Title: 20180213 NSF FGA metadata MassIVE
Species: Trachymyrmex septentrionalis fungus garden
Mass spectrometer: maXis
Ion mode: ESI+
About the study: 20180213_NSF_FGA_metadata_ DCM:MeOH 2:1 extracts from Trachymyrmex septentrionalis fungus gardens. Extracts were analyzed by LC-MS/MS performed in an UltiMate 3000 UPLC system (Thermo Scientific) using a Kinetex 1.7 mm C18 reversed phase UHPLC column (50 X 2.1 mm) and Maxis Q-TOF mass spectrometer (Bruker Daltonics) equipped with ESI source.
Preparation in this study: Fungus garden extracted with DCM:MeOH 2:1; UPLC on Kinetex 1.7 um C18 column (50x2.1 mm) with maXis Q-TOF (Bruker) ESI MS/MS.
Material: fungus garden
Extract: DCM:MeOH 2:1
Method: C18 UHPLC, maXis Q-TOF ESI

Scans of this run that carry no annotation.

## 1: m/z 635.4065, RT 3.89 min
(102.069,33), (124.081,22), (133.087,94), (133.123,23), (146.096,20), (175.097,30), (177.110,100), (199.126,32), (221.146,22), (229.061,19), (258.178,20), (278.230,20), (483.161,20), (530.336,21)

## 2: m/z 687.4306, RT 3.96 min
(117.095,16), (124.082,13), (133.085,100), (144.078,17), (175.099,27), (177.116,27), (199.126,14), (221.136,18), (265.168,31), (420.278,18), (441.262,14), (540.001,19), (587.185,14), (657.400,16)

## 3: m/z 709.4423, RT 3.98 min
(133.086,100), (144.075,32), (166.094,16), (175.096,22), (177.111,83), (178.116,16), (243.157,24), (245.134,19), (283.173,26), (309.199,23), (520.327,16), (547.224,19), (569.253,16), (645.028,18)

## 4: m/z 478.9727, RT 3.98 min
(124.065,12), (133.085,100), (144.081,20), (174.073,15), (175.098,9), (177.110,15), (188.099,9), (196.093,10), (198.112,10), (221.139,10), (239.151,11), (264.117,9), (281.066,9), (301.175,9)

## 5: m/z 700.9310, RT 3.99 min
(101.091,21), (125.083,18), (131.075,14), (133.039,19), (133.087,100), (142.937,14), (177.113,29), (199.110,18), (245.221,17), (330.995,23), (547.085,14), (602.035,17), (644.014,45), (645.008,15)

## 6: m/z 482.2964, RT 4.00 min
(97.991,18), (102.066,21), (124.081,23), (133.088,100), (146.088,18), (170.017,20), (177.113,36), (207.984,16), (317.134,18), (393.209,16), (405.195,15), (417.215,19), (423.179,15), (443.231,18)

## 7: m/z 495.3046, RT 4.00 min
(133.086,100), (139.048,25), (159.098,18), (166.090,16), (177.108,52), (179.139,18), (188.102,20), (189.052,15), (190.088,22), (221.140,51), (228.109,18), (236.061,15), (418.155,17), (457.296,16)

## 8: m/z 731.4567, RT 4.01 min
(120.079,14), (133.083,51), (135.090,14), (142.091,23), (155.100,14), (177.112,100), (221.144,22), (264.152,14), (265.167,19), (420.458,15), (450.241,15), (580.733,15), (610.644,17), (644.984,15)

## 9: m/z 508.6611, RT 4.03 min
(99.083,25), (133.054,16), (133.087,100), (144.074,18), (167.986,16), (175.100,26), (177.112,89), (205.104,19), (221.138,20), (240.126,31), (295.176,20), (347.177,14), (394.984,17), (503.323,16)

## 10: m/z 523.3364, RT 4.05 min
(111.071,20), (133.086,100), (144.079,27), (146.091,20), (166.094,22), (177.112,70), (177.195,24), (209.118,22), (221.144,18), (266.880,17), (306.166,16), (314.961,18), (331.112,16), (511.275,19)

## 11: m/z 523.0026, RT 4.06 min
(117.096,24), (131.070,19), (133.088,100), (146.094,25), (175.103,20), (177.110,47), (196.085,19), (213.129,17), (221.146,19), (440.284,18), (442.957,20), (445.241,17), (476.312,17), (521.213,18)

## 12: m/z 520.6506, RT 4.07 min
(115.074,17), (117.110,15), (124.079,76), (125.086,26), (133.088,100), (155.101,19), (165.124,16), (177.108,27), (179.109,16), (235.144,15), (246.126,17), (257.041,16), (380.184,16), (389.249,18)

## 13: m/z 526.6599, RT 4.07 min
(98.060,16), (133.086,100), (134.092,25), (161.130,14), (177.107,11), (199.124,15), (221.133,12), (223.157,13), (237.140,12), (257.154,13), (289.144,14), (381.117,12), (471.200,13), (472.289,11)

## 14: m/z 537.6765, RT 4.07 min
(102.068,16), (115.037,12), (117.094,15), (124.082,24), (133.088,72), (155.104,18), (177.110,100), (177.139,13), (188.107,12), (221.140,37), (262.136,12), (305.173,13), (388.164,16), (424.104,13)

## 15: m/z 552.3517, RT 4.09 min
(102.072,13), (133.086,100), (166.096,9), (177.115,69), (178.115,12), (221.132,17), (228.904,9), (243.120,12), (259.077,10), (291.173,10), (298.195,13), (419.726,9), (481.237,8), (525.300,10)

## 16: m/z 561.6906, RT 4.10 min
(133.085,100), (142.088,14), (175.032,19), (175.089,18), (177.115,83), (199.124,19), (210.121,18), (221.136,46), (299.217,18), (353.119,15), (435.210,18), (476.306,15), (519.996,18), (541.632,20)

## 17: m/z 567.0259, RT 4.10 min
(113.056,13), (124.080,15), (133.086,100), (158.057,13), (177.114,92), (179.116,15), (188.100,17), (199.124,29), (210.118,21), (221.138,29), (243.123,18), (507.122,15), (523.282,16), (531.233,13)

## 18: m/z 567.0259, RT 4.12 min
(117.087,12), (133.089,100), (144.100,18), (155.100,25), (175.092,20), (177.113,58), (219.122,19), (221.146,35), (263.116,13), (382.743,11), (387.945,11), (395.255,11), (419.228,13), (439.253,11)

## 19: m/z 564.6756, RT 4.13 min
(102.067,16), (133.085,100), (146.083,20), (146.101,22), (177.113,33), (190.123,20), (210.113,15), (221.140,36), (264.948,25), (282.283,18), (287.979,24), (323.010,16), (389.302,19), (449.175,16)

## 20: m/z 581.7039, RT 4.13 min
(102.068,37), (124.078,17), (133.087,100), (134.093,14), (144.087,16), (177.114,53), (200.136,14), (219.122,26), (223.027,19), (233.103,14), (283.190,17), (334.098,14), (435.190,16), (578.296,14)

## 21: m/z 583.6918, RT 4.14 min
(124.071,14), (131.071,19), (133.087,100), (144.073,15), (175.096,33), (177.115,73), (178.112,17), (188.103,13), (199.124,14), (221.141,24), (223.168,15), (329.961,17), (373.068,13), (558.012,35)

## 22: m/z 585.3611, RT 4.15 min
(116.070,13), (133.086,100), (155.055,20), (161.116,16), (175.097,61), (177.113,72), (199.127,14), (219.129,19), (221.139,18), (228.957,18), (255.133,21), (352.220,15), (558.008,56), (569.318,18)

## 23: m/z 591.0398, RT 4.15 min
(131.070,30), (133.088,100), (134.093,13), (135.090,14), (144.074,13), (146.095,23), (155.101,16), (177.083,15), (177.109,62), (211.117,13), (404.227,13), (448.921,18), (479.252,14), (481.279,14)

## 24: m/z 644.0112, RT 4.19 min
(133.085,77), (168.007,26), (177.110,23), (181.097,16), (188.090,20), (280.996,20), (435.224,17), (450.146,17), (518.009,23), (566.689,17), (582.027,39), (602.019,100), (603.030,29), (639.951,27)

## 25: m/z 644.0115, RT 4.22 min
(102.066,27), (117.088,24), (124.082,24), (133.086,70), (141.091,21), (146.094,27), (155.098,25), (177.116,39), (367.712,26), (520.027,27), (556.302,21), (602.025,62), (637.975,24), (644.015,100)

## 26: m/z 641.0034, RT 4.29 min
(129.093,13), (133.071,12), (282.117,11), (298.987,11), (330.087,11), (338.093,12), (517.989,16), (534.296,12), (540.000,15), (582.015,14), (602.025,100), (603.045,23), (622.033,11), (640.998,19)

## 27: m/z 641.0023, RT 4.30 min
(112.079,11), (117.094,8), (133.085,13), (147.117,11), (199.126,9), (218.042,8), (300.985,10), (366.962,7), (395.208,8), (403.017,10), (563.688,9), (582.021,10), (602.026,100), (603.023,22)

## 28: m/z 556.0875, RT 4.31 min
(102.066,61), (113.061,26), (130.050,22), (131.069,20), (132.102,19), (133.086,100), (152.062,21), (155.104,19), (177.112,72), (210.120,19), (221.134,24), (240.939,18), (403.898,21), (485.872,18)

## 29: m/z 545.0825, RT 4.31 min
(102.066,14), (124.086,16), (131.063,24), (133.085,100), (145.069,14), (155.095,18), (166.088,16), (174.073,19), (177.129,16), (179.117,15), (243.117,15), (264.121,14), (330.142,14), (538.282,15)

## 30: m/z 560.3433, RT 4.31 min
(102.075,11), (107.087,8), (124.079,19), (133.085,100), (144.076,10), (159.104,13), (174.073,11), (177.115,57), (221.139,13), (315.087,8), (349.198,8), (394.206,9), (437.246,13), (556.808,10)

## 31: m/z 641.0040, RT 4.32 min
(111.076,8), (177.104,8), (326.054,7), (331.169,13), (371.109,8), (455.980,9), (506.193,7), (519.991,9), (562.008,7), (582.025,18), (602.024,100), (603.018,12), (623.234,8), (641.000,18)

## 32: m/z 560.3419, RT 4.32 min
(102.067,30), (133.086,100), (134.086,17), (138.033,17), (159.099,17), (174.073,41), (177.112,23), (221.137,26), (358.116,15), (373.938,17), (392.479,16), (393.207,17), (472.100,17), (493.250,18)

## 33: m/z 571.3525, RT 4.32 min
(102.067,31), (113.062,40), (124.082,25), (131.069,39), (133.087,100), (146.076,28), (168.112,28), (177.110,64), (198.152,19), (315.165,27), (371.227,19), (472.140,24), (496.262,22), (529.539,21)

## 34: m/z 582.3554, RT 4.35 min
(102.064,18), (124.082,21), (125.084,14), (133.086,100), (146.081,15), (176.101,14), (177.113,43), (214.055,15), (265.164,19), (276.157,20), (375.200,15), (398.230,15), (447.733,15), (479.281,14)

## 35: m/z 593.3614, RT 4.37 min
(102.070,18), (111.073,21), (113.062,15), (133.086,100), (134.089,17), (144.076,17), (155.101,16), (177.112,77), (192.112,16), (199.126,16), (202.103,15), (331.126,17), (357.045,16), (591.365,16)

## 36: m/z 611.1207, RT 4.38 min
(124.080,15), (133.086,100), (144.075,5), (146.094,6), (155.098,13), (166.090,10), (175.097,6), (177.111,21), (188.102,9), (210.114,7), (221.141,14), (237.056,8), (393.215,5), (407.204,6)

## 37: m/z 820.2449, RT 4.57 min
(102.071,29), (133.087,100), (134.088,18), (135.100,12), (146.090,29), (177.116,63), (198.919,10), (204.771,10), (222.141,10), (309.171,10), (327.203,14), (437.236,14), (657.355,14), (817.045,15)

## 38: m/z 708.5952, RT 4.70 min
(117.093,12), (124.083,24), (131.069,7), (133.087,90), (144.079,11), (146.094,12), (176.067,9), (177.113,100), (190.120,28), (221.143,16), (245.139,14), (283.169,9), (443.282,7), (705.973,15)

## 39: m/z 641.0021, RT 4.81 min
(101.062,27), (133.085,37), (146.093,34), (157.944,23), (177.114,46), (294.154,34), (312.971,23), (343.167,23), (351.903,29), (390.107,26), (416.952,23), (537.245,23), (602.024,100), (640.998,39)

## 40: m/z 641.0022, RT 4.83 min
(133.084,31), (146.096,18), (175.095,13), (225.202,13), (378.187,15), (442.129,13), (502.246,14), (504.563,14), (564.960,13), (579.246,16), (602.022,100), (603.028,13), (638.898,17), (641.008,27)

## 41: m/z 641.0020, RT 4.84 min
(99.083,20), (142.102,17), (166.088,20), (177.116,26), (232.153,18), (400.144,18), (403.165,16), (481.578,20), (512.120,16), (576.056,17), (582.034,17), (602.024,100), (603.044,16), (640.993,19)

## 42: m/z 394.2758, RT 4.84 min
(105.070,12), (126.027,7), (128.999,7), (133.067,17), (135.075,7), (149.020,9), (150.093,17), (168.971,7), (232.171,100), (233.170,12), (254.215,7), (307.230,8), (373.971,7), (389.991,8)

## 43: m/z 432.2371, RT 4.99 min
(99.041,10), (103.052,5), (105.072,100), (105.099,6), (121.064,31), (129.056,10), (143.094,4), (147.064,4), (191.095,4), (237.962,5), (267.123,4), (315.190,5), (331.847,3), (353.968,6)

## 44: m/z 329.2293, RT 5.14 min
(95.087,13), (111.119,8), (137.059,11), (147.086,11), (149.056,12), (156.044,8), (166.978,7), (171.076,8), (180.871,9), (198.081,12), (237.098,9), (263.097,10), (293.265,12), (329.230,100)

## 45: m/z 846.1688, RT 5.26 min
(143.106,11), (144.079,9), (172.967,9), (221.143,11), (225.143,15), (226.145,12), (243.013,11), (370.245,9), (414.150,10), (490.746,14), (644.010,100), (645.016,15), (781.333,9), (784.887,9)

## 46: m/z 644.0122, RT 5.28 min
(125.996,16), (163.086,13), (203.127,19), (251.062,12), (253.925,19), (293.223,14), (414.916,13), (442.290,14), (520.305,18), (578.265,15), (582.026,19), (602.026,100), (603.040,29), (644.003,28)

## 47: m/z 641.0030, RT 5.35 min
(124.086,23), (247.166,20), (261.130,21), (325.049,21), (347.201,19), (429.128,18), (518.011,28), (553.328,20), (568.063,17), (582.019,33), (602.026,100), (602.261,48), (603.032,24), (604.030,17)

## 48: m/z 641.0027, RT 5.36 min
(125.096,18), (188.098,15), (195.111,15), (199.123,28), (234.989,15), (277.160,16), (422.068,15), (422.260,21), (582.012,19), (602.022,97), (602.032,100), (603.042,26), (608.220,16), (640.996,62)

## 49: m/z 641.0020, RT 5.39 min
(175.147,13), (186.967,22), (218.163,14), (275.105,15), (299.974,16), (368.093,15), (413.993,16), (437.191,37), (438.196,14), (455.998,16), (561.980,14), (581.409,14), (602.018,100), (640.997,18)

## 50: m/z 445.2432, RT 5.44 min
(101.057,19), (105.071,15), (111.040,23), (111.081,15), (155.071,100), (173.080,94), (196.086,12), (217.101,38), (219.915,15), (255.161,24), (295.110,13), (345.151,22), (411.295,14), (425.269,14)

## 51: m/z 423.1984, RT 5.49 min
(133.049,8), (159.998,13), (161.001,7), (195.119,10), (225.124,7), (229.079,10), (253.188,8), (265.160,10), (275.981,10), (276.148,10), (295.209,9), (317.095,9), (356.194,8), (423.197,100)

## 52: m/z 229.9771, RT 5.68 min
(94.997,20), (105.037,13), (109.006,13), (134.007,13), (139.974,100), (152.018,17), (153.975,27), (160.070,12), (160.995,13), (162.017,14), (166.985,52), (167.986,14), (197.949,56), (198.967,17)

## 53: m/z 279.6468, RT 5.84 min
(104.107,32), (112.990,33), (125.002,11), (130.998,14), (158.044,13), (162.949,27), (163.013,17), (184.073,100), (185.075,10), (192.960,11), (210.969,24), (216.980,11), (228.977,14), (240.099,24)

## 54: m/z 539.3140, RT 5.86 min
(104.107,24), (105.111,4), (146.983,9), (319.204,4), (337.207,4), (337.270,12), (439.229,4), (455.181,5), (473.198,11), (483.247,100), (484.248,10), (502.333,10), (510.273,4), (539.307,16)

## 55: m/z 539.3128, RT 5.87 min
(104.107,14), (146.983,5), (167.085,5), (272.929,5), (325.112,5), (337.281,12), (342.154,7), (423.147,6), (483.247,100), (484.263,10), (499.321,8), (502.328,8), (509.786,5), (510.287,7)

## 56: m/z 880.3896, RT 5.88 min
(129.073,14), (318.221,21), (342.213,8), (361.169,7), (439.261,8), (483.235,9), (542.311,10), (640.312,11), (700.334,10), (760.341,18), (761.360,13), (820.374,26), (821.366,21), (880.393,100)

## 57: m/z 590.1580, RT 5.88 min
(97.068,30), (138.088,60), (163.102,30), (184.076,35), (186.079,25), (209.159,23), (271.135,30), (280.146,100), (319.193,26), (337.201,38), (441.830,25), (475.343,25), (476.240,27), (578.791,24)

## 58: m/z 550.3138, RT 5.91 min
(95.088,10), (109.099,5), (111.082,4), (116.072,19), (123.118,10), (133.105,7), (135.119,5), (147.132,3), (153.136,3), (161.132,3), (263.226,4), (337.273,100), (338.278,19), (378.303,5)

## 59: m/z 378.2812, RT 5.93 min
(100.109,24), (102.097,6), (135.081,100), (136.081,13), (147.114,9), (149.132,11), (198.968,9), (203.022,10), (233.155,9), (240.101,6), (295.170,10), (301.217,7), (306.990,7), (369.362,7)

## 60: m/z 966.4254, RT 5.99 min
(167.090,60), (370.208,45), (375.131,36), (404.263,52), (405.264,44), (525.310,47), (567.726,52), (589.998,48), (732.890,38), (786.384,39), (805.408,46), (906.424,87), (907.398,100), (947.557,39)
